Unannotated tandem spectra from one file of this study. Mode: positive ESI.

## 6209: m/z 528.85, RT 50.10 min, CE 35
- Strong, over 30%: 457.26 / 466.85 / 484.65 / 485.50 / 502.50 / 510.39 / 511.21 / 512.84 / 514.53 / 516.66 / 518.21 / 519.20 / 520.22 / 528.72

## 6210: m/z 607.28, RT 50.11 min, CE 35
- Strong, over 30%: 411.62 / 534.27 / 535.31 / 564.89 / 580.67 / 587.19 / 588.94 / 590.26 / 594.68 / 595.52 / 597.78 / 598.95
- Medium, 10 to 30%: 533.30 / 562.72

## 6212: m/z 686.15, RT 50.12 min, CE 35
- Strong, over 30%: 353.13 / 460.38 / 473.53 / 509.84 / 537.11 / 555.21 / 566.57 / 668.25 / 677.29
- Medium, 10 to 30%: 303.37 / 345.28 / 408.98 / 474.47 / 570.49

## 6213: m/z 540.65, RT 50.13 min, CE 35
- Strong, over 30%: 465.93 / 467.63 / 468.62 / 475.79 / 479.11 / 483.22 / 496.58 / 497.76 / 498.68 / 522.26 / 523.34 / 528.45 / 530.30 / 531.37

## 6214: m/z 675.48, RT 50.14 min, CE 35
- Strong, over 30%: 633.46 / 657.50 / 661.73 / 665.80
- Medium, 10 to 30%: 274.19 / 345.41 / 353.21 / 528.86 / 610.99 / 615.34 / 632.23 / 656.60 / 661.01 / 666.48

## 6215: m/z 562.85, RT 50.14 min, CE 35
- Strong, over 30%: 518.65 / 544.30 / 545.11 / 553.30 / 554.05
- Medium, 10 to 30%: 495.58 / 496.46 / 519.58 / 520.65 / 546.33 / 547.33 / 550.36 / 551.43 / 562.61

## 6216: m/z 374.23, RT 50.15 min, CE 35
- Strong, over 30%: 246.90 / 329.85 / 330.93 / 345.83 / 347.74 / 348.90 / 355.88 / 356.95 / 359.68 / 362.68 / 363.96 / 364.97 / 367.83 / 370.80

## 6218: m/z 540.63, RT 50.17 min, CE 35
- Strong, over 30%: 465.61 / 467.28 / 479.62 / 481.77 / 497.78 / 522.09 / 524.57 / 525.39 / 528.35 / 529.55 / 530.55 / 531.36 / 532.26 / 540.99

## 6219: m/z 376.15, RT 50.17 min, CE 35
- Strong, over 30%: 246.86 / 264.55 / 331.76 / 332.81 / 358.08
- Medium, 10 to 30%: 250.03 / 303.88 / 330.83 / 338.81 / 349.60 / 350.68 / 366.42 / 369.66 / 375.86

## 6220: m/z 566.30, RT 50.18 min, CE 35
- Strong, over 30%: 242.07 / 447.31 / 481.34 / 508.85 / 521.98 / 524.07 / 539.56 / 540.48 / 547.76 / 548.69 / 551.73 / 553.79 / 556.55 / 557.38

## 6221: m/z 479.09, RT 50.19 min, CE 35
- Strong, over 30%: 406.72 / 407.62 / 434.76 / 435.90 / 453.80 / 460.65 / 461.43 / 462.52 / 464.32 / 469.60 / 470.62 / 478.76
- Medium, 10 to 30%: 422.75 / 466.68

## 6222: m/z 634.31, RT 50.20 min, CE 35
- Strong, over 30%: 568.47 / 591.95 / 593.07 / 614.35 / 615.62 / 616.47 / 617.42 / 618.17 / 619.01 / 621.40 / 622.57 / 624.79 / 625.49 / 626.19

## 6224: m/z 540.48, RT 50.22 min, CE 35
- Strong, over 30%: 450.94 / 467.76 / 479.91 / 481.91 / 483.76 / 495.77 / 496.87 / 497.82 / 521.93 / 523.06 / 524.86 / 525.94 / 531.01 / 531.81

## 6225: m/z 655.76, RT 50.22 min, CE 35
- Strong, over 30%: 528.72 / 565.81 / 583.85 / 595.20 / 629.53 / 635.68 / 637.58 / 638.54 / 639.89 / 640.81 / 643.17 / 645.74 / 646.66 / 656.01

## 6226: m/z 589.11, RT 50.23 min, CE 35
- Strong, over 30%: 460.32 / 545.35 / 570.63 / 571.39 / 576.50 / 579.07 / 580.10
- Medium, 10 to 30%: 312.00 / 498.65 / 516.28 / 546.16 / 574.32 / 580.86 / 588.92

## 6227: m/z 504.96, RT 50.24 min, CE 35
- Strong, over 30%: 418.00 / 433.87 / 435.80 / 460.94 / 478.62 / 486.54 / 487.34 / 489.26 / 492.46 / 494.43 / 495.26 / 495.88 / 496.72 / 504.89

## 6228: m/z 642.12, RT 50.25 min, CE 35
- Strong, over 30%: 569.78 / 597.66 / 623.69 / 624.59 / 626.41 / 630.02 / 633.36
- Medium, 10 to 30%: 567.74 / 583.72 / 599.36 / 627.85 / 630.83 / 631.79 / 632.67

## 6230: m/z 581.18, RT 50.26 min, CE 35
- Strong, over 30%: 500.93
- Medium, 10 to 30%: 387.85 / 456.77 / 461.15 / 569.02
- Weak, up to 10%: 294.76 / 329.31 / 462.18 / 491.83 / 508.93 / 516.12 / 534.26 / 558.45 / 571.45

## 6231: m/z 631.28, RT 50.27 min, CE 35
- Strong, over 30%: 345.38 / 353.15 / 460.38 / 555.17 / 575.37
- Medium, 10 to 30%: 240.00 / 274.22 / 325.09 / 440.13 / 502.43 / 537.22 / 612.98 / 613.68
- Weak, up to 10%: 557.40

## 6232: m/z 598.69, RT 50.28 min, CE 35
- Strong, over 30%: 524.93 / 580.18 / 581.67 / 586.38 / 587.16 / 589.46
- Medium, 10 to 30%: 508.68 / 526.13 / 527.00 / 554.76 / 579.23 / 582.81 / 584.14 / 588.62

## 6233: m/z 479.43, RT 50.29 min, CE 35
- Strong, over 30%: 389.93 / 407.04 / 407.68 / 425.66 / 434.86 / 435.75 / 452.49 / 460.93 / 469.89 / 479.64
- Medium, 10 to 30%: 453.63 / 463.59 / 467.21 / 470.88

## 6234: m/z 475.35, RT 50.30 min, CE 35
- Strong, over 30%: 457.09 / 463.33 / 465.61 / 467.17
- Medium, 10 to 30%: 347.67 / 411.04 / 418.40 / 419.60 / 430.99 / 431.99 / 448.62 / 458.02 / 461.38 / 464.39

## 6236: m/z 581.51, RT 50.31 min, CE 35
- Strong, over 30%: 501.01
- Medium, 10 to 30%: 388.00 / 456.94 / 569.13
- Weak, up to 10%: 294.67 / 329.31 / 452.51 / 461.19 / 462.47 / 492.10 / 502.00 / 508.80 / 558.74 / 566.60

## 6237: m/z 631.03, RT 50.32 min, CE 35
- Strong, over 30%: 345.24 / 353.10 / 440.19 / 460.35 / 502.48 / 537.08 / 555.08 / 575.40 / 612.82 / 621.37
- Medium, 10 to 30%: 240.02 / 274.26 / 613.62 / 618.62

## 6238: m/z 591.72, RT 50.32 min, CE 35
- Strong, over 30%: 509.11 / 516.58 / 517.80 / 522.26 / 528.89 / 547.92 / 565.94 / 573.13 / 574.32 / 576.19 / 579.27 / 581.93 / 583.42 / 591.45

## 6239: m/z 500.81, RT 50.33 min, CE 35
- Strong, over 30%: 482.18 / 483.10 / 491.29 / 491.93
- Medium, 10 to 30%: 387.66 / 410.94 / 456.95 / 457.88 / 461.42 / 474.60 / 475.75 / 484.46 / 485.32 / 488.44

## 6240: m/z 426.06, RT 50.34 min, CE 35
- Strong, over 30%: 381.78 / 399.73 / 407.23 / 426.06
- Medium, 10 to 30%: 369.35 / 382.93 / 384.13 / 400.80 / 408.11 / 408.99 / 415.80 / 416.97 / 418.81 / 419.70

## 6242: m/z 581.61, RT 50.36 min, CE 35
- Strong, over 30%: 501.07
- Medium, 10 to 30%: 387.93 / 456.79 / 569.29
- Weak, up to 10%: 294.76 / 329.24 / 452.60 / 461.28 / 462.37 / 508.74 / 516.10 / 534.58 / 558.55 / 566.36

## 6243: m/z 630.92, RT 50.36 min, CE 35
- Strong, over 30%: 550.79 / 557.57 / 560.74 / 572.66 / 586.52 / 587.55 / 612.57 / 618.66 / 619.52 / 621.40 / 622.53
- Medium, 10 to 30%: 570.26 / 604.75 / 615.73

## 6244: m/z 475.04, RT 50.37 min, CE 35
- Strong, over 30%: 430.76 / 456.49 / 458.62 / 462.58 / 465.12 / 466.01 / 474.92
- Medium, 10 to 30%: 346.29 / 418.91 / 448.12 / 449.55 / 457.32 / 459.35 / 460.21

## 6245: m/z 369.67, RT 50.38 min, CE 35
- Strong, over 30%: 242.92 / 325.07 / 325.93 / 326.93 / 342.37 / 344.73 / 345.79 / 351.01 / 352.05 / 360.18 / 363.82 / 364.87 / 366.40 / 369.71

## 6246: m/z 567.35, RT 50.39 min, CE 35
- Strong, over 30%: 242.04 / 447.53 / 476.77 / 492.90 / 494.92 / 506.46 / 509.25 / 522.95 / 523.96 / 548.69 / 551.71 / 552.43 / 557.89 / 558.53

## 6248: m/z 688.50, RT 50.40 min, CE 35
- Strong, over 30%: 460.24 / 615.65 / 670.26
- Medium, 10 to 30%: 345.45 / 643.71 / 671.50 / 672.74 / 674.26 / 675.11 / 675.90 / 679.22 / 680.19 / 683.30 / 688.58

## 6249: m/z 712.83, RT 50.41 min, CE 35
- Strong, over 30%: 694.49 / 697.32 / 703.27
- Medium, 10 to 30%: 505.27 / 527.17 / 583.87 / 592.73 / 639.23 / 640.22 / 644.53 / 695.39 / 700.33
- Weak, up to 10%: 668.22 / 701.20

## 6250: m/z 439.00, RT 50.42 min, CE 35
- Strong, over 30%: 348.85 / 366.93 / 384.62 / 394.79 / 395.84 / 412.71 / 413.66 / 420.38 / 423.35 / 429.63
- Medium, 10 to 30%: 381.93 / 411.84 / 426.75 / 430.50

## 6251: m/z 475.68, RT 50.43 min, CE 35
- Strong, over 30%: 457.04 / 465.42 / 466.45
- Medium, 10 to 30%: 353.26 / 401.42 / 430.94 / 432.10 / 449.48 / 458.05 / 459.25 / 460.14 / 460.99 / 463.46 / 467.33

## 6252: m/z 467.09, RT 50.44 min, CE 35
- Strong, over 30%: 377.91 / 395.00 / 402.91 / 422.27 / 422.95 / 423.92 / 440.63 / 454.68 / 457.01 / 458.07
- Medium, 10 to 30%: 408.94 / 443.96 / 448.57 / 467.06

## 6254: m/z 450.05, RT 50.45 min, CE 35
- Strong, over 30%: 359.83 / 362.79 / 405.73 / 406.79 / 423.86 / 424.82 / 431.33 / 432.22 / 435.62 / 438.13 / 439.50 / 440.81 / 441.74 / 449.85

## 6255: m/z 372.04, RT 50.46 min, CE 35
- Strong, over 30%: 327.87 / 330.94 / 344.74 / 347.81 / 354.28 / 362.05 / 362.89 / 364.74 / 365.79 / 366.70 / 369.15 / 371.91
- Medium, 10 to 30%: 244.89 / 360.44

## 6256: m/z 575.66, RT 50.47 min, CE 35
- Strong, over 30%: 345.24 / 375.26 / 434.22 / 456.31 / 460.44 / 555.26 / 557.20 / 558.35 / 563.07 / 565.75 / 566.70
- Medium, 10 to 30%: 469.36 / 559.97 / 564.12

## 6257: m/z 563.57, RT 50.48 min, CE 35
- Strong, over 30%: 448.37 / 545.58 / 553.88 / 554.60
- Medium, 10 to 30%: 498.86 / 518.81 / 519.97 / 543.50 / 544.77 / 547.47 / 548.41 / 549.52 / 550.80 / 563.90

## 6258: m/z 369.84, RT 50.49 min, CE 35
- Strong, over 30%: 242.94 / 297.94 / 307.66 / 325.17 / 325.88 / 342.95 / 345.95 / 351.11 / 352.06 / 358.78 / 360.19 / 363.41 / 364.57 / 369.82

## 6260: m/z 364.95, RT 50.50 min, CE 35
- Strong, over 30%: 276.96 / 294.14 / 319.91 / 320.98 / 321.93 / 338.80 / 346.94 / 352.98 / 354.92 / 356.41 / 362.23 / 364.94
- Medium, 10 to 30%: 252.05 / 322.98

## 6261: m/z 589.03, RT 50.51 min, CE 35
- Strong, over 30%: 460.44 / 528.04 / 570.76 / 571.48 / 577.30 / 579.05 / 580.19
- Medium, 10 to 30%: 473.40 / 525.09 / 544.94 / 545.95 / 562.61 / 572.49 / 574.25

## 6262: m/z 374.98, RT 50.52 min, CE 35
- Strong, over 30%: 248.01 / 329.91 / 330.88 / 331.71 / 348.75 / 351.84 / 356.84 / 360.54 / 362.85 / 364.69 / 365.75 / 369.80 / 374.65
- Medium, 10 to 30%: 332.93

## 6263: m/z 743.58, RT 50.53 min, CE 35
- Strong, over 30%: 725.15 / 727.99 / 733.97
- Medium, 10 to 30%: 473.55 / 652.84 / 656.84 / 661.66 / 668.97 / 670.04 / 679.49 / 699.65 / 700.50 / 729.81 / 731.43

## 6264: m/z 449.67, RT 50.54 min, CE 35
- Strong, over 30%: 359.93 / 377.76 / 390.99 / 392.69 / 404.83 / 405.77 / 407.91 / 422.37 / 423.60 / 431.09 / 432.24 / 435.00 / 439.96 / 440.75

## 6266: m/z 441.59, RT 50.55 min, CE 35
- Strong, over 30%: 169.08 / 196.99 / 288.28 / 364.89 / 367.79 / 396.94 / 397.95 / 415.65 / 423.10 / 424.11 / 432.01 / 433.15 / 435.37 / 441.75

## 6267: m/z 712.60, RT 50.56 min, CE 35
- Strong, over 30%: 694.20 / 694.86 / 703.25
- Medium, 10 to 30%: 526.62 / 527.33 / 583.76 / 592.80 / 621.70 / 639.64 / 647.68 / 650.75 / 668.54 / 696.82 / 697.67

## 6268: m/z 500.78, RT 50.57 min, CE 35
- Strong, over 30%: 483.11 / 488.38 / 491.16 / 491.84
- Medium, 10 to 30%: 425.93 / 443.92 / 457.08 / 458.01 / 459.13 / 482.21 / 484.28 / 485.13 / 492.70 / 500.75

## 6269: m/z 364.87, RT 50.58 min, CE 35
- Strong, over 30%: 276.78 / 319.76 / 320.87 / 338.56 / 346.30 / 353.42 / 358.86 / 361.98 / 365.00
- Medium, 10 to 30%: 303.79 / 307.90 / 321.90 / 336.74 / 347.04

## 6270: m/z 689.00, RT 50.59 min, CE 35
- Strong, over 30%: 345.29 / 460.36 / 670.86 / 675.01 / 676.40
- Medium, 10 to 30%: 461.50 / 625.57 / 646.23 / 672.09 / 673.00 / 674.11 / 678.48 / 679.23 / 679.85

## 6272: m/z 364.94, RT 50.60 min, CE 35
- Strong, over 30%: 276.59 / 294.71 / 319.93 / 320.96 / 321.91 / 323.03 / 336.87 / 338.80 / 347.22 / 350.68 / 353.11 / 355.90 / 358.88 / 364.93

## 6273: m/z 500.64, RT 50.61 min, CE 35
- Strong, over 30%: 409.91 / 425.87 / 455.80 / 457.21 / 482.25 / 483.04 / 483.92 / 485.02 / 489.57 / 490.94 / 491.93 / 500.85
- Medium, 10 to 30%: 461.45 / 488.56

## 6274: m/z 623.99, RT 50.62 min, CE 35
- Strong, over 30%: 501.15 / 564.70 / 565.66 / 581.99 / 597.39 / 598.64 / 605.63 / 606.42 / 607.28 / 608.16 / 611.56 / 613.71 / 614.54 / 624.34

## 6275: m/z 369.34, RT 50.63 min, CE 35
- Strong, over 30%: 242.90 / 324.98 / 340.92 / 342.02 / 342.79 / 344.82 / 351.14 / 354.06 / 359.91 / 362.69 / 363.71 / 364.34 / 366.09 / 369.71

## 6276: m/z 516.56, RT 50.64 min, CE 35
- Strong, over 30%: 184.96 / 213.01 / 288.32 / 444.02 / 458.38 / 472.04 / 497.71 / 498.40 / 499.21 / 500.58 / 501.28 / 502.22 / 504.89 / 507.23

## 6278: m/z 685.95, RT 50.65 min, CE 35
- Strong, over 30%: 353.21 / 460.38 / 473.47 / 510.04 / 537.14 / 555.20 / 566.62 / 668.37 / 677.18
- Medium, 10 to 30%: 303.22 / 325.15 / 345.35 / 408.97 / 570.55

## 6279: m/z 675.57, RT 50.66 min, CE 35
- Strong, over 30%: 633.33 / 657.68 / 661.85 / 666.03
- Medium, 10 to 30%: 274.19 / 345.32 / 353.10 / 460.39 / 611.21 / 631.02 / 634.02 / 657.01 / 660.05
- Weak, up to 10%: 632.27

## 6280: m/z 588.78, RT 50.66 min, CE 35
- Strong, over 30%: 460.26 / 570.42 / 571.33 / 572.62 / 573.84 / 579.51
- Medium, 10 to 30%: 329.31 / 473.44 / 525.80 / 546.17 / 562.88 / 575.12 / 578.26 / 588.55

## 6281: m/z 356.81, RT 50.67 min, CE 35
- Strong, over 30%: 328.71 / 337.65 / 339.03 / 346.65 / 356.51
- Medium, 10 to 30%: 283.74 / 286.01 / 312.97 / 314.90 / 329.78 / 330.78 / 347.58 / 351.51 / 353.45

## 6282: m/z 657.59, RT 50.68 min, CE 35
- Strong, over 30%: 583.04 / 583.96 / 596.04 / 597.19 / 612.33 / 614.93 / 638.96 / 640.02 / 641.69 / 644.72 / 645.95 / 647.75 / 648.44 / 657.70

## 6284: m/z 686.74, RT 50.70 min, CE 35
- Strong, over 30%: 353.10 / 460.37 / 473.48 / 510.08 / 537.12 / 555.21 / 668.23 / 677.37
- Medium, 10 to 30%: 303.26 / 345.33 / 408.93 / 474.45 / 566.34 / 570.39

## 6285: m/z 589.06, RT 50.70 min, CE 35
- Strong, over 30%: 460.40 / 498.94 / 544.76 / 562.50 / 570.69 / 571.42 / 574.58 / 576.55 / 577.71 / 579.60
- Medium, 10 to 30%: 329.33 / 500.50 / 525.88 / 583.07

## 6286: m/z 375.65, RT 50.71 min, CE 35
- Strong, over 30%: 246.77 / 264.87 / 330.88 / 331.83 / 333.76 / 348.97 / 349.86 / 351.77 / 357.01 / 357.93 / 364.56 / 366.38 / 372.61 / 375.81

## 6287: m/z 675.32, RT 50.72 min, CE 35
- Strong, over 30%: 610.91 / 633.50 / 657.27 / 661.28 / 661.94 / 665.78
- Medium, 10 to 30%: 274.20 / 602.02 / 632.51 / 656.32 / 658.05 / 660.14 / 663.13 / 666.56

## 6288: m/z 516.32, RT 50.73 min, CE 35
- Strong, over 30%: 185.02 / 213.14 / 248.13 / 288.23 / 457.22 / 472.06 / 495.75 / 498.08 / 499.52 / 500.53 / 501.23 / 501.96 / 506.58 / 507.49

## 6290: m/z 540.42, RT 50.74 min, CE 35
- Strong, over 30%: 465.93 / 467.99 / 473.74 / 479.19 / 483.56 / 495.77 / 496.93 / 497.85 / 522.29 / 525.58 / 528.28 / 529.02 / 530.48 / 532.27

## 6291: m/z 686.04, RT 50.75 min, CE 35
- Strong, over 30%: 353.13 / 460.39 / 473.52 / 510.07 / 537.15 / 555.27 / 566.62 / 668.38 / 677.14
- Medium, 10 to 30%: 240.01 / 345.36 / 409.05 / 474.51 / 570.43

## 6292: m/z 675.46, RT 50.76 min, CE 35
- Strong, over 30%: 274.14 / 633.56 / 657.54 / 661.95 / 665.63
- Medium, 10 to 30%: 345.33 / 353.11 / 460.50 / 608.16 / 610.65 / 611.56 / 631.25 / 656.49 / 661.16

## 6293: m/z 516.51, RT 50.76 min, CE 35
- Strong, over 30%: 185.04 / 212.95 / 288.20 / 361.27 / 444.22 / 471.99 / 474.40 / 497.87 / 499.15 / 501.12 / 504.55 / 506.84 / 507.63
- Medium, 10 to 30%: 502.31

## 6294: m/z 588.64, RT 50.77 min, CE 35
- Strong, over 30%: 544.45 / 545.16 / 569.55 / 570.47 / 571.28 / 576.15 / 578.83 / 579.53
- Medium, 10 to 30%: 442.31 / 460.30 / 524.87 / 543.44 / 573.94 / 588.71

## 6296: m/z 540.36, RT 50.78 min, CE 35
- Strong, over 30%: 480.10 / 483.72 / 494.78 / 495.84 / 498.08 / 520.44 / 522.22 / 523.21 / 524.42 / 525.75 / 526.54 / 529.65 / 530.60 / 531.56

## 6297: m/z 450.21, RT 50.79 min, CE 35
- Strong, over 30%: 359.95 / 362.86 / 376.76 / 377.80 / 405.56 / 406.81 / 421.93 / 423.70 / 424.68 / 432.22 / 439.80 / 440.74
- Medium, 10 to 30%: 408.00 / 443.86

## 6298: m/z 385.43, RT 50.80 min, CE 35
- Strong, over 30%: 311.93 / 327.98 / 329.70 / 341.81 / 361.76 / 367.12 / 368.17 / 370.77 / 372.80 / 376.09 / 376.80 / 379.68 / 380.77 / 385.81

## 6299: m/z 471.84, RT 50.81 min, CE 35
- Strong, over 30%: 411.93 / 427.80 / 445.65 / 452.01 / 453.12 / 453.75 / 455.64 / 457.85 / 459.18 / 460.21 / 462.05 / 462.81 / 464.94 / 472.04

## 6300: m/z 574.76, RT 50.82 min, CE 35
- Strong, over 30%: 345.30 / 460.35 / 501.73 / 510.41 / 530.58 / 556.43 / 557.36 / 558.62 / 562.29 / 565.52
- Medium, 10 to 30%: 548.66 / 554.79 / 559.57 / 560.39

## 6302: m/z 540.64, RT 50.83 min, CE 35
- Strong, over 30%: 450.20 / 465.86 / 468.08 / 473.91 / 479.00 / 480.23 / 482.68 / 483.62 / 496.63 / 498.65 / 521.63 / 523.58 / 529.24 / 531.58

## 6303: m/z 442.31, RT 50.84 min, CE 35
- Strong, over 30%: 197.06 / 378.13 / 382.67 / 385.96 / 397.23 / 397.97 / 399.00 / 413.51 / 415.45 / 422.84 / 424.05 / 426.29 / 430.19 / 432.94

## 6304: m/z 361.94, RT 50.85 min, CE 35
- Strong, over 30%: 316.87 / 317.79 / 318.85 / 335.67 / 343.16 / 356.88 / 359.02 / 361.92
- Medium, 10 to 30%: 289.86 / 334.26 / 338.78 / 343.95 / 352.74 / 356.07

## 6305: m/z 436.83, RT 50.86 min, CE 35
- Strong, over 30%: 346.90 / 364.76 / 366.64 / 392.79 / 393.91 / 410.55 / 421.25 / 422.26 / 424.94 / 427.28 / 428.02 / 436.95
- Medium, 10 to 30%: 419.34 / 431.59

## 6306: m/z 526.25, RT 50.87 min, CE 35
- Strong, over 30%: 451.77 / 452.81 / 453.82 / 469.49 / 481.75 / 482.74 / 483.98 / 497.79 / 498.96 / 507.86 / 510.38 / 514.23 / 516.66 / 517.59

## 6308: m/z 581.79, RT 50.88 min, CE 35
- Strong, over 30%: 456.94 / 500.86 / 501.56 / 566.47 / 569.32
- Medium, 10 to 30%: 329.26 / 387.96 / 461.15 / 462.36 / 508.93 / 559.00
- Weak, up to 10%: 509.66 / 534.51 / 558.38

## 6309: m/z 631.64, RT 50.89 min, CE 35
- Strong, over 30%: 345.26 / 353.07 / 460.32 / 555.29 / 575.45 / 613.14
- Medium, 10 to 30%: 240.09 / 274.24 / 325.15 / 440.31 / 502.30 / 537.17
- Weak, up to 10%: 557.43 / 622.51

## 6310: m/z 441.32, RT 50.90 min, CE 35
- Strong, over 30%: 169.07 / 197.03
- Medium, 10 to 30%: 147.04 / 350.74 / 381.16 / 382.95 / 396.91 / 397.94 / 412.78 / 413.91 / 420.76 / 423.04 / 426.29 / 431.89

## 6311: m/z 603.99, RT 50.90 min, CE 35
- Strong, over 30%: 529.66 / 559.25 / 560.16 / 585.75 / 586.61 / 587.82 / 591.88 / 594.24 / 595.19
- Medium, 10 to 30%: 540.57 / 542.96 / 577.65 / 589.92 / 593.00

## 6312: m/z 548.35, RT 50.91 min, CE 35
- Strong, over 30%: 532.77 / 538.95
- Medium, 10 to 30%: 475.78 / 485.97 / 488.12 / 503.66 / 506.05 / 522.67 / 529.69 / 530.69 / 531.36 / 535.58 / 536.49 / 537.54

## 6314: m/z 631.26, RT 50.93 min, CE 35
- Strong, over 30%: 345.28 / 353.04 / 460.29 / 555.25 / 575.52 / 613.03
- Medium, 10 to 30%: 239.97 / 274.19 / 325.14 / 440.31 / 502.25 / 537.02
- Weak, up to 10%: 557.55 / 621.64

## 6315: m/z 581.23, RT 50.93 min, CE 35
- Strong, over 30%: 501.03
- Medium, 10 to 30%: 461.21 / 508.84 / 558.54 / 566.42 / 569.14
- Weak, up to 10%: 294.74 / 329.33 / 388.00 / 452.62 / 456.61 / 457.27 / 516.17 / 567.05

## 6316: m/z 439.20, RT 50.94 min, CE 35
- Strong, over 30%: 348.89 / 366.85 / 395.03 / 395.86 / 411.78 / 412.66 / 413.71 / 420.94 / 429.71 / 430.52
- Medium, 10 to 30%: 366.02 / 367.98 / 422.29 / 428.57

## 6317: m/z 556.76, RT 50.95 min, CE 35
- Strong, over 30%: 481.94 / 484.12 / 497.58 / 499.84 / 512.89 / 530.57 / 537.73 / 538.55 / 539.49 / 541.10 / 546.38 / 547.46 / 548.25 / 556.64
